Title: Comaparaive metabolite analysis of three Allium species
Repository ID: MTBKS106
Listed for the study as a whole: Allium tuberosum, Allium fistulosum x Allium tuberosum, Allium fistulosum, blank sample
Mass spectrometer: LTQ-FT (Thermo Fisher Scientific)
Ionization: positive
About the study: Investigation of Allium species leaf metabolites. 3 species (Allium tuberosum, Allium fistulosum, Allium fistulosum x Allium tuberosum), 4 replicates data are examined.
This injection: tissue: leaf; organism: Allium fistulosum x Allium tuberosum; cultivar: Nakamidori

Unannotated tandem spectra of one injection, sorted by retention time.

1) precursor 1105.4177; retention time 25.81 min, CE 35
[1073.2206,100]
[911.3134,42]
[757.1885,22]
[943.2032,19]
[919.2930,18]
[950.2832,16]
[982.2397,11]
[951.4784,7]
[721.3337,6]
[883.2117,5]
[789.2455,5]
[788.1344,5]
[739.3051,5]
[910.5320,4]
[901.2328,4]

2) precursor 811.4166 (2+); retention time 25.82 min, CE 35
[736.5630,100]
[679.9185,27]
[680.6833,26]
[737.5098,17]
[788.5222,16]
[1164.5383,15]
[666.1423,13]
[723.0346,10]
[1165.5232,10]
[1065.4641,8]
[793.1343,8]
[801.7438,7]
[787.7968,6]
[1221.5056,6]
[794.1823,5]
[722.3378,5]
[1066.5464,5]
[1222.5546,5]
[727.7185,4]
[1166.6353,3]

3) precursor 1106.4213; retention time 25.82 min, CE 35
[1073.2080,100]
[1074.2539,98]
[911.2494,36]
[912.2476,34]
[943.2054,24]
[757.3097,21]
[951.2605,20]
[758.2535,18]
[944.3046,16]
[919.2188,14]
[950.1549,13]
[982.1598,13]
[920.3199,12]
[983.2783,10]
[910.6204,7]
[789.2633,6]
[721.2329,6]
[739.2553,6]
[952.4216,5]
[883.2354,5]
[722.2471,5]
[790.2295,5]
[820.3267,5]
[796.2085,4]
[788.1401,4]
[884.2285,4]
[740.2127,4]
[901.1913,3]
[797.2703,3]

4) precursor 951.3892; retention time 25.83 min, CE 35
[919.3788,100]
[796.2194,23]
[757.2044,17]
[789.2314,11]
[828.1895,8]
[901.3299,6]
[933.3235,5]

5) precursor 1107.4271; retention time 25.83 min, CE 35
[1075.3091,100]
[1074.3448,95]
[912.2449,38]
[913.2643,33]
[758.2299,22]
[952.2802,21]
[951.1110,20]
[944.2412,19]
[920.3269,18]
[945.1656,17]
[911.4346,12]
[921.3359,12]
[983.3228,11]
[759.3092,11]
[984.3385,10]
[790.3053,8]
[1073.4888,8]
[722.2698,7]
[757.2372,7]
[953.3418,6]
[884.2305,6]
[789.3131,5]
[821.2240,5]
[740.1634,5]
[721.3114,5]
[723.2982,5]
[943.3419,5]
[919.2762,4]
[791.2915,4]
[1056.2120,3]
[822.3345,3]
[1057.3899,3]
[885.3480,3]

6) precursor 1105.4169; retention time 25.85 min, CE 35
[1073.3320,100]
[911.1945,43]
[943.1219,25]
[757.1562,21]
[950.2388,16]
[919.4247,15]
[982.2280,10]
[721.2050,9]
[951.2480,7]
[883.2172,6]
[739.2504,6]
[788.1942,5]
[789.2402,4]
[820.3320,4]
[796.2414,3]
[1055.3193,3]

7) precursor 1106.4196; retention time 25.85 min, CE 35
[1074.2605,100]
[1073.2415,58]
[912.3127,32]
[911.2377,29]
[944.3420,18]
[757.2644,16]
[951.2019,15]
[758.3374,15]
[920.2882,13]
[943.2108,13]
[919.1909,12]
[950.1290,10]
[983.2488,9]
[982.2969,8]
[952.2628,7]
[789.2643,6]
[722.3248,5]
[739.2817,5]
[740.2083,5]
[884.2281,4]
[721.2209,4]
[788.1415,4]
[1056.4253,4]
[820.2782,3]
[790.2621,3]

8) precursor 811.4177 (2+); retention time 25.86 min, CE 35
[736.5828,100]
[680.0999,56]
[737.4943,18]
[1164.5365,17]
[788.6439,14]
[722.6411,14]
[787.8611,11]
[1165.5616,10]
[681.0694,8]
[1221.6361,8]
[665.8281,7]
[1065.4878,7]
[666.5910,6]
[801.8022,5]
[1222.6174,5]
[794.0849,5]
[793.1859,5]
[727.7256,5]
[987.5850,4]
[994.4059,4]
[723.5964,4]
[1066.4618,4]

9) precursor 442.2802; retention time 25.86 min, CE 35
[306.1678,100]
[288.1589,5]

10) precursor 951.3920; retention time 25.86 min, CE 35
[919.2768,100]
[796.2423,22]
[789.1695,12]
[757.3471,11]
[828.1240,9]
[901.3306,4]
[933.2774,4]

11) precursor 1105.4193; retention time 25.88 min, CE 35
[1073.2572,100]
[911.2048,46]
[757.2427,24]
[943.2185,22]
[950.2435,15]
[919.3976,14]
[982.1917,13]
[951.3124,8]
[721.2181,7]
[789.2358,7]
[883.2822,7]
[788.2194,6]
[739.2402,5]
[820.3827,4]
[796.3237,3]

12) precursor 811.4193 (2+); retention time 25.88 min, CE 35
[736.5623,100]
[680.0723,53]
[737.4722,24]
[788.1602,22]
[1164.6130,17]
[666.1005,15]
[722.6062,13]
[680.9734,10]
[1165.5813,9]
[793.1937,9]
[1065.4696,7]
[1221.5858,7]
[801.7248,7]
[1222.5955,5]
[727.6395,5]
[793.9877,4]
[1066.5654,4]
[1166.5836,4]
[994.4700,4]
[723.4677,4]
[666.9449,3]
[308.1538,3]

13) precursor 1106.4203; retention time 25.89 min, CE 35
[1074.2482,100]
[1073.1957,75]
[911.2273,39]
[912.3624,35]
[951.2875,20]
[944.2301,16]
[757.2219,16]
[758.2826,16]
[919.2847,12]
[920.3019,12]
[943.1814,12]
[950.2844,11]
[983.3191,11]
[789.2842,9]
[982.2648,9]
[952.3398,8]
[721.2891,7]
[790.0311,6]
[722.3252,5]
[884.1964,5]
[788.3333,4]
[821.2788,4]
[635.1595,4]
[1056.3198,4]
[797.2255,4]
[883.2308,3]
[740.3069,3]

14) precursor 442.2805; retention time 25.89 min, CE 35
[306.1322,100]
[288.2380,6]

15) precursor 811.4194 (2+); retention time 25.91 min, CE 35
[736.5927,100]
[680.0877,43]
[788.2267,23]
[737.4969,21]
[1164.5604,19]
[666.0705,15]
[722.6226,12]
[1165.6050,10]
[681.0172,9]
[793.1631,8]
[801.8362,7]
[1065.4885,7]
[1222.5187,6]
[789.0555,6]
[1221.5400,6]
[994.4905,5]
[793.9085,5]
[727.7117,5]
[1066.4646,4]
[1166.6127,4]
[666.9134,3]

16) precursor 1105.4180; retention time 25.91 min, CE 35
[1073.2756,100]
[911.2788,36]
[943.2108,19]
[757.1719,17]
[919.2767,15]
[950.2277,11]
[951.3243,9]
[982.2908,7]
[739.1801,6]
[820.2806,6]
[788.1774,5]
[789.2537,5]
[1055.2679,5]
[721.3871,5]
[883.2294,4]
[910.5145,3]
[901.3307,3]

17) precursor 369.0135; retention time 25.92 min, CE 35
[154.9566,100]
[214.9499,38]
[137.0016,11]
[353.0492,10]
[112.9586,8]
[196.9302,4]

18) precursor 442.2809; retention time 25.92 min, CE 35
[306.2056,100]
[288.1125,6]

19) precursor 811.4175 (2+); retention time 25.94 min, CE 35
[736.5714,100]
[680.0934,50]
[737.5142,18]
[1164.5082,17]
[788.5344,13]
[1165.5450,11]
[681.0209,10]
[787.7925,9]
[793.1508,9]
[1221.5931,8]
[666.5891,8]
[665.8484,8]
[722.4241,7]
[801.7328,7]
[1065.4990,7]
[723.2665,7]
[1066.5397,5]
[727.6562,5]
[794.1037,4]
[1222.5662,4]
[994.6519,3]
[1166.5841,3]

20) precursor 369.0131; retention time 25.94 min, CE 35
[154.9600,100]
[214.9458,39]
[352.9859,24]
[327.2066,14]
[136.9741,10]
[351.2405,10]
[112.8985,6]
[337.0957,6]
[153.0228,5]
[325.0203,5]
[231.1172,4]
[332.9634,3]

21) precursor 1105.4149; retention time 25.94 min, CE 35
[1073.2812,100]
[911.2324,35]
[757.2095,24]
[919.3491,16]
[950.2584,15]
[943.2655,14]
[982.3281,13]
[721.2559,9]
[951.3651,8]
[893.2600,7]
[739.3060,6]
[666.3909,6]
[667.4962,6]
[788.2222,5]
[789.2811,5]
[883.4431,5]
[925.3074,4]
[820.3434,4]

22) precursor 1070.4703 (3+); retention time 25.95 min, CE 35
[1032.4326,100]
[1466.2635,67]
[1465.4541,65]
[1443.1085,36]
[1499.7596,30]
[1548.1741,30]
[1033.1414,24]
[1026.4746,24]
[1049.4684,23]
[1357.6630,21]
[1054.8889,21]
[1023.1666,20]
[1408.6594,19]
[1456.7321,17]
[1409.4813,17]
[1219.2343,14]
[1451.3894,14]
[1416.1990,12]
[1055.6169,12]
[1452.1414,11]
[1442.3806,11]
[968.3453,11]
[1549.0514,10]
[1358.7612,10]
[1491.3285,10]
[1273.1016,9]
[1360.1931,9]
[1444.1578,9]
[1303.7673,8]
[1417.1268,8]
[1477.4796,8]
[1415.5145,7]
[1500.6494,7]
[1009.3728,7]
[1499.0695,7]
[1497.5094,6]

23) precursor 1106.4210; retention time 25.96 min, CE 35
[1074.2357,100]
[912.2159,28]
[758.2742,15]
[911.1299,15]
[944.3011,15]
[1073.3317,11]
[790.2062,10]
[950.9037,10]
[789.1653,10]
[920.3213,9]
[952.0164,9]
[821.1102,7]
[983.2953,6]
[894.4086,6]
[757.1760,6]
[1056.3237,5]
[902.0044,5]
[926.0486,4]
[893.7170,4]
[772.3462,4]
[740.1523,4]
[739.2774,4]
[943.5601,4]
[667.3860,4]
[819.9373,3]
[668.3729,3]

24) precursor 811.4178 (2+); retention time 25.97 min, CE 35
[736.5930,100]
[680.0629,46]
[788.0637,20]
[737.4405,18]
[1164.5365,16]
[722.5978,12]
[1165.5458,10]
[793.2385,9]
[665.8115,8]
[1065.5416,8]
[681.0302,8]
[666.6044,8]
[1221.4799,6]
[793.9822,5]
[801.7735,5]
[789.0128,5]
[994.4299,4]
[1222.5651,4]
[727.8050,4]
[1166.5952,4]

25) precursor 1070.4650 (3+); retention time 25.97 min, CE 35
[1032.5127,100]
[1466.1030,52]
[1465.3021,51]
[1443.2496,23]
[1408.8877,21]
[1451.3441,19]
[1026.4872,17]
[1547.7350,15]
[1023.0663,14]
[1442.4487,13]
[1054.9794,12]
[1548.6956,12]
[1499.9015,10]
[1303.8457,9]
[1358.3943,9]
[1409.6632,9]
[1000.2589,8]
[1415.9117,8]
[1046.5718,8]
[1456.4396,8]
[1357.7169,8]
[1452.1666,7]
[1433.8104,7]
[1499.1073,7]
[1416.6185,7]
[939.3440,6]
[1272.7601,6]
[968.0438,6]
[1360.1837,6]
[1434.7052,6]
[1343.9359,6]
[1490.5560,6]
[1400.2360,6]
[1035.8510,5]
[1013.4319,5]
[1017.1582,5]

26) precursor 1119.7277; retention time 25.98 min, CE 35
[972.4674,100]
[1022.6423,66]
[1099.8552,51]
[1083.4243,34]
[957.1473,29]
[1038.0081,27]
[837.7432,27]
[925.1096,24]
[793.4357,22]
[1013.2473,21]
[1041.6613,21]
[977.1520,21]
[638.8394,16]
[914.7947,15]
[1074.1228,15]
[738.6539,14]
[1101.2833,14]
[889.4677,14]
[1086.7112,13]
[1087.4877,13]
[617.1567,13]
[659.0256,13]
[648.6412,12]
[842.9451,12]
[1075.4795,12]
[967.4980,12]
[1023.5015,11]
[1093.0901,11]
[1090.8484,10]
[1061.0468,9]
[707.4780,9]
[507.1559,8]
[771.3287,8]
[1079.7408,8]
[822.8737,7]
[1065.8997,7]

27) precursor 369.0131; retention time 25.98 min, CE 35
[154.9728,100]
[215.0543,63]
[353.0375,17]
[137.0551,14]
[351.0882,13]
[327.1385,10]
[153.0252,8]
[112.8868,7]
[325.2665,6]
[177.1590,4]
[279.0268,4]
[341.2209,4]
[354.0239,3]
[281.0218,3]

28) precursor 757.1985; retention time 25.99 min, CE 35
[738.2536,100]
[745.1021,73]
[594.3375,60]
[559.7862,60]
[469.1937,59]
[627.1006,53]
[595.1268,47]
[710.8265,47]
[527.1411,43]
[597.8466,43]
[538.2343,36]
[603.2525,35]
[515.9507,32]
[675.4178,31]
[518.9992,24]
[672.4764,24]
[530.5172,23]
[740.3505,23]
[432.2377,21]
[429.2100,20]
[667.2987,20]
[553.0092,19]
[711.6313,18]
[695.0674,18]
[739.2917,16]
[725.0463,15]
[635.5596,14]
[725.7913,14]
[712.2420,14]
[685.2609,13]
[513.9598,13]
[407.1739,12]
[375.0261,11]
[714.1202,11]
[234.1272,10]
[474.5323,10]

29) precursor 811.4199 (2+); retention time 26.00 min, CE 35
[736.3365,100]
[737.0652,86]
[680.0725,81]
[788.1562,35]
[1164.5563,26]
[666.1336,23]
[722.6613,20]
[1165.5402,19]
[681.0341,18]
[793.6237,13]
[1065.5043,13]
[1221.5378,10]
[801.6375,10]
[723.5204,7]
[1066.4927,7]
[1222.5482,6]
[994.5041,6]
[1166.5085,6]
[792.8342,5]
[727.7078,5]
[728.5095,5]
[737.9506,4]
[789.0941,4]
[308.2684,4]
[995.4399,4]
[456.2592,3]
[1067.4590,3]

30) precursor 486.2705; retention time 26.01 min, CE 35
[350.1722,100]
[306.1863,15]

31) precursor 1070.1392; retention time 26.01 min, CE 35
[1032.4775,100]
[1054.4258,17]
[1055.2981,14]
[1048.6403,14]
[1026.7424,11]
[1000.0974,9]
[1026.1221,9]
[977.2537,8]
[1016.8507,8]
[977.9200,8]
[1004.3358,6]
[967.7104,6]
[1031.7771,6]
[1008.7097,6]
[1022.9974,6]
[1036.0237,6]
[1008.0237,6]
[975.8217,6]
[995.1838,6]
[1035.0796,5]
[1024.8005,5]
[1049.6770,5]
[1013.4828,5]
[1046.4480,5]
[896.4760,5]
[971.9197,4]
[1003.3654,4]
[952.9916,4]
[1043.3516,4]
[925.1115,3]
[901.4480,3]
[993.9988,3]
[924.4418,3]
[906.2847,3]
[974.1180,3]
[990.2173,3]

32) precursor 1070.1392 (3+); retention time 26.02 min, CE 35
[1465.3663,100]
[1032.8658,84]
[1032.1447,54]
[1466.2504,54]
[1547.7981,42]
[1443.2576,32]
[1054.8459,28]
[1408.9258,24]
[1357.5670,18]
[1499.7213,18]
[1452.4094,16]
[1023.2941,15]
[1416.6085,15]
[1451.4674,14]
[1442.4894,14]
[1026.4021,13]
[1358.4255,13]
[1456.2559,12]
[1498.9042,12]
[977.0652,11]
[1008.8777,11]
[1415.8177,11]
[1457.1227,11]
[1409.7496,11]
[1036.7316,10]
[1004.5295,9]
[977.6786,8]
[1386.9952,8]
[1037.5345,8]
[1548.5150,8]
[1218.7473,8]
[1303.7241,8]
[1035.5079,7]
[1344.5388,7]
[990.4519,7]
[1533.4734,7]

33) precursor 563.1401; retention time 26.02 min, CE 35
[434.2835,100]
[401.4136,64]
[416.2963,56]
[534.2723,15]
[545.2316,14]
[328.9431,12]
[533.3141,9]
[549.0071,6]
[544.2905,5]
[383.3693,5]
[502.0480,5]
[475.1840,5]
[531.5137,4]
[549.9207,4]
[527.1835,4]
[546.7161,4]
[534.9202,4]
[295.3157,3]
[536.7509,3]
[519.4772,3]
[371.2030,3]
[381.2406,3]

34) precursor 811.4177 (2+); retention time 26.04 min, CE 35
[736.3743,100]
[737.0786,92]
[680.6044,42]
[679.8518,41]
[788.0981,28]
[1164.5251,26]
[722.6143,19]
[793.4340,17]
[666.0740,17]
[1165.5049,16]
[1221.5496,10]
[1065.5144,9]
[789.1226,9]
[723.5572,7]
[802.0945,7]
[1222.6587,6]
[994.4033,6]
[1066.5343,5]
[1166.6162,5]
[801.3557,5]
[727.9666,5]
[456.1237,4]
[995.6402,4]
[666.8975,4]
[1223.6362,4]
[728.6271,3]
[308.2580,3]
[727.2911,3]

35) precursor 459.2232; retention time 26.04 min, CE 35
[443.0488,100]
[440.3921,72]
[415.2607,54]
[441.1884,52]
[445.0536,39]
[338.8181,36]
[357.2115,34]
[425.8462,34]
[442.3380,32]
[265.0314,31]
[230.8112,25]
[354.9794,21]
[413.0083,19]
[416.3459,18]
[380.8276,18]
[423.3476,17]
[400.3013,16]
[353.2926,15]
[370.2033,15]
[397.9393,13]
[208.1570,12]
[404.6591,11]
[392.0237,9]
[371.1925,9]
[207.2339,9]
[430.8619,9]
[249.3006,7]
[267.1464,7]
[428.3606,7]
[284.0795,6]
[369.0367,6]
[247.1104,5]
[416.9689,5]
[436.5353,4]
[399.1783,4]
[282.9926,3]

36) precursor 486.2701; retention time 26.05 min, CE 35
[350.1100,100]
[306.1603,14]

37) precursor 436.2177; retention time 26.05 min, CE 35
[404.2270,100]
[195.1795,88]
[192.1044,57]
[224.2702,48]
[410.0071,46]
[418.3813,37]
[392.8162,37]
[417.4006,34]
[386.1109,22]
[360.0682,20]
[427.4135,19]
[391.6919,19]
[356.2121,18]
[401.1220,17]
[360.8475,17]
[419.1278,14]
[251.0628,14]
[237.2329,11]
[190.0961,11]
[422.3844,10]
[408.0736,10]
[310.1046,9]
[276.2624,9]
[288.9106,8]
[341.3338,8]
[409.0224,8]
[420.8929,7]
[394.3642,7]
[315.2533,7]
[304.2180,7]
[398.7311,6]
[389.7304,6]
[167.0528,6]
[339.2564,6]
[395.4776,6]
[393.4327,6]

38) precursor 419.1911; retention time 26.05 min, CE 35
[395.9924,100]
[288.1832,87]
[408.0520,81]
[382.3656,44]
[407.3955,37]
[377.9500,35]
[406.7386,34]
[373.9566,33]
[410.1059,32]
[410.8149,32]
[401.1790,19]
[373.2484,18]
[364.6813,18]
[367.6882,18]
[270.2173,16]
[391.3519,16]
[255.0530,15]
[370.1128,11]
[403.0967,11]
[350.1903,11]
[404.8563,11]
[400.4778,9]
[359.1644,9]
[353.9011,9]
[363.6620,8]
[355.4317,8]
[187.0555,8]
[403.9085,8]
[362.4455,7]
[289.1266,6]
[378.9572,6]
[299.1306,6]
[387.3153,6]
[317.0383,6]
[241.2669,6]
[369.3212,6]

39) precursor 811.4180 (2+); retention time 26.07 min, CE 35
[736.5880,100]
[679.8904,34]
[680.5200,29]
[737.4308,18]
[1164.4937,17]
[666.1585,16]
[787.9129,14]
[722.5927,13]
[1165.5560,12]
[788.6101,10]
[793.1552,9]
[801.7480,6]
[1065.5005,5]
[794.0177,5]
[738.0692,5]
[1221.5746,5]
[727.5968,4]
[1222.5491,4]
[994.4270,4]
[1066.4690,3]
[1166.7153,3]

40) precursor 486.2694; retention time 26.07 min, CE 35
[350.1833,100]
[306.1073,14]
